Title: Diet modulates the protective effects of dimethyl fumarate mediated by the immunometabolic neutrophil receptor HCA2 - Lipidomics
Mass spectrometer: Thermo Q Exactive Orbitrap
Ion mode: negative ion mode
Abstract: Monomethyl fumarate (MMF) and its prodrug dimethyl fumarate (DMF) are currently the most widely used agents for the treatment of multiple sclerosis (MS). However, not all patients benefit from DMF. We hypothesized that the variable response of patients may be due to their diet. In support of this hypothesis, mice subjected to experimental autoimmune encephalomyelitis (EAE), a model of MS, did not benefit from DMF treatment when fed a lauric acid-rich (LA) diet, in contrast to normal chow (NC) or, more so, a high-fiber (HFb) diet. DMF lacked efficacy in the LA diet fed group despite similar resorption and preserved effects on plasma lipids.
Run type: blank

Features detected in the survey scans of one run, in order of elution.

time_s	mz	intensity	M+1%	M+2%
499	928.835	6.2e4	-	-
499	598.853	6.2e4	-	-
499	612.869	3.9e4	-	-
499	664.884	3.8e4	-	-
499	864.834	3.3e4	-	-
499	684.917	2.4e4	-	-
499	820.890	2.3e4	-	-
500	510.881	7.6e4	-	-
500	738.890	7.6e4	-	-
500	1171.742	7.1e4	67	-
500	1289.765	6.1e4	-	-
500	582.880	6.0e4	-	-
500	605.889	5.7e4	-	-
500	1339.679	5.5e4	-	-
500	660.872	4.5e4	-	-
500	698.872	4.4e4	-	-
500	630.886	4.4e4	-	-
500	942.850	4.2e4	-	-
500	996.823	3.9e4	-	-
500	564.936	3.8e4	-	-
500	918.805	3.6e4	-	-
500	648.854	3.5e4	-	-
500	766.860	3.3e4	-	-
500	700.911	3.2e4	-	-
500	362.166	2.8e4	-	-
500	732.873	2.6e4	-	-
500	663.845	2.4e4	-	-
500	970.822	2.2e4	-	-
502	860.848	7.3e4	-	-
502	782.831	6.3e4	-	-
502	874.863	6.2e4	-	-
502	537.901	6.0e4	-	-
502	850.818	5.0e4	-	-
502	650.868	4.8e4	-	-
502	466.938	4.7e4	-	-
502	1198.760	4.7e4	-	-
502	673.875	4.7e4	-	-
502	528.908	4.2e4	-	-
502	633.113	3.8e4	-	-
502	592.886	3.7e4	-	-
502	442.094	3.0e4	-	-
502	701.102	2.9e4	-	-
502	834.850	2.9e4	-	-
504	497.137	5.2e4	-	-
504	796.846	5.1e4	-	-
504	1010.838	4.2e4	-	-
504	626.876	3.6e4	-	-
504	632.924	3.1e4	-	-
504	524.898	2.2e4	-	-
505	1253.472	5.7e4	-	-
505	1162.479	4.6e4	-	-
505	565.125	4.5e4	-	-
505	1644.405	4.2e4	-	-
505	311.201	4.2e4	-	-
505	378.153	3.6e4	-	-
505	1190.761	2.8e4	-	-
506	1048.494	8.0e4	-	-
506	1185.487	6.9e4	-	-
506	1046.540	6.6e4	-	-
506	1430.419	6.2e4	-	-
506	1117.498	6.1e4	-	-
506	980.509	4.9e4	-	-
506	1099.507	4.8e4	-	-
506	1199.431	4.4e4	-	-
506	1364.432	4.4e4	-	-
506	1817.090	4.2e4	-	-
506	741.864	3.5e4	-	-
506	530.866	3.0e4	-	-
508	996.475	7.7e4	42	-
508	1200.435	7.3e4	-	-
508	1031.519	7.0e4	-	-
508	978.552	4.1e4	-	-
508	680.856	3.6e4	-	-
509	981.528	7.0e4	-	-
509	963.532	4.7e4	-	-
509	666.841	4.3e4	-	-
509	1268.422	3.8e4	-	-
509	718.858	3.5e4	-	-
509	708.828	2.9e4	-	-
509	802.817	2.9e4	-	-
517	316.947	5.4e4	-	-
519	927.566	7.6e4	-	-
519	362.166	6.4e4	-	-
520	1086.524	7.1e4	-	-
520	441.087	5.3e4	-	-
522	1198.561	8.0e4	-	-
522	1166.601	7.9e4	-	-
522	1530.495	7.4e4	-	-
523	1208.555	7.7e4	-	-
523	459.326	5.8e4	-	-
526	1201.521	6.7e4	-	-
534	892.491	8.0e4	-	-
534	903.456	7.7e4	-	-
535	1208.427	8.1e4	-	-
535	860.498	7.1e4	-	-
535	1316.382	6.8e4	-	-
537	1107.418	6.9e4	-	-
539	1342.403	7.1e4	-	-
539	1434.433	7.0e4	-	-
541	1248.397	6.2e4	-	-
545	397.227	7.6e4	-	-
545	265.148	7.6e4	-	-
545	441.088	7.3e4	-	-
545	521.320	6.4e4	37	-
545	297.153	6.3e4	-	-
545	351.135	6.3e4	-	-
545	868.714	6.0e4	61	-
545	311.202	5.8e4	-	-
545	405.190	5.7e4	-	-
545	441.253	4.3e4	-	-
545	1191.569	4.0e4	-	-
545	429.151	3.9e4	-	-
545	485.279	3.8e4	-	-
545	632.926	3.6e4	-	-
545	592.887	3.4e4	-	-
545	1272.569	3.1e4	-	-
545	537.315	2.7e4	-	-
545	633.115	2.5e4	-	-
545	624.869	2.4e4	-	-
545	315.042	2.2e4	-	-
545	1044.563	2.2e4	-	-
545	460.331	2.1e4	-	-
545	1340.554	1.9e4	-	-
545	398.951	1.9e4	-	-
547	714.846	7.9e4	-	-
547	353.201	7.6e4	-	-
547	309.174	6.4e4	-	-
547	563.263	6.3e4	-	-
547	384.936	6.1e4	-	-
547	1326.537	5.7e4	48	-
547	473.283	5.2e4	-	-
547	466.939	4.7e4	-	-
547	565.260	4.7e4	-	-
547	438.099	4.5e4	-	-
547	582.883	4.3e4	-	-
547	942.855	4.0e4	-	-
547	1259.553	3.7e4	-	-
547	616.930	3.6e4	-	-
547	337.206	3.3e4	-	-
547	381.232	3.0e4	-	-
547	610.345	2.9e4	-	-
547	718.859	2.9e4	-	-
547	425.258	2.8e4	-	-
547	648.857	2.7e4	-	-
547	734.830	2.3e4	-	-
548	316.948	6.6e4	-	-
548	806.879	5.9e4	13	-
548	545.423	4.2e4	34	-
548	996.828	3.9e4	-	-
548	514.895	3.6e4	-	-
548	666.842	3.5e4	-	-
548	699.480	3.5e4	-	-
548	598.854	3.5e4	-	-
548	728.862	3.3e4	-	-
548	748.846	2.5e4	-	-
548	986.797	2.3e4	-	-
548	1462.513	2.2e4	-	-
548	443.101	2.2e4	-	-
548	524.899	2.1e4	-	-
548	830.842	1.9e4	-	-
548	762.854	1.9e4	-	-
548	704.819	1.7e4	-	-
549	738.891	7.9e4	21	-
549	646.859	7.6e4	-	-
549	510.883	6.7e4	-	-
549	860.852	6.2e4	-	-
549	928.840	5.0e4	-	-
549	850.822	3.7e4	-	-
549	741.866	2.9e4	-	-
549	732.875	2.5e4	-	-
549	766.864	2.4e4	-	-
549	1010.844	2.2e4	-	-
549	664.887	2.1e4	-	-
549	684.919	2.1e4	-	-
549	932.827	2.1e4	-	-
549	786.848	1.9e4	-	-
549	512.880	1.8e4	-	-
549	784.832	1.8e4	-	-
549	694.866	1.7e4	-	-
550	782.834	4.3e4	-	-
550	559.439	2.5e4	-	-
550	459.386	2.0e4	-	-
556	803.568	2.4e4	44	-
559	619.906	1.7e4	-	-
560	537.902	3.6e4	-	-
560	698.876	2.6e4	-	-
560	700.914	1.8e4	-	-
567	630.888	2.8e4	-	-
589	1952.103	8.1e4	-	-
589	978.608	4.3e4	-	-
590	926.551	8.1e4	-	-
590	949.552	7.9e4	-	-
590	1113.577	7.5e4	-	-
590	994.539	6.8e4	-	-
590	1204.519	6.3e4	-	-
590	2104.063	6.1e4	-	-
590	1419.444	5.5e4	-	-
591	1494.466	8.1e4	-	-
591	1335.482	8.0e4	-	-
591	1153.516	7.3e4	-	-
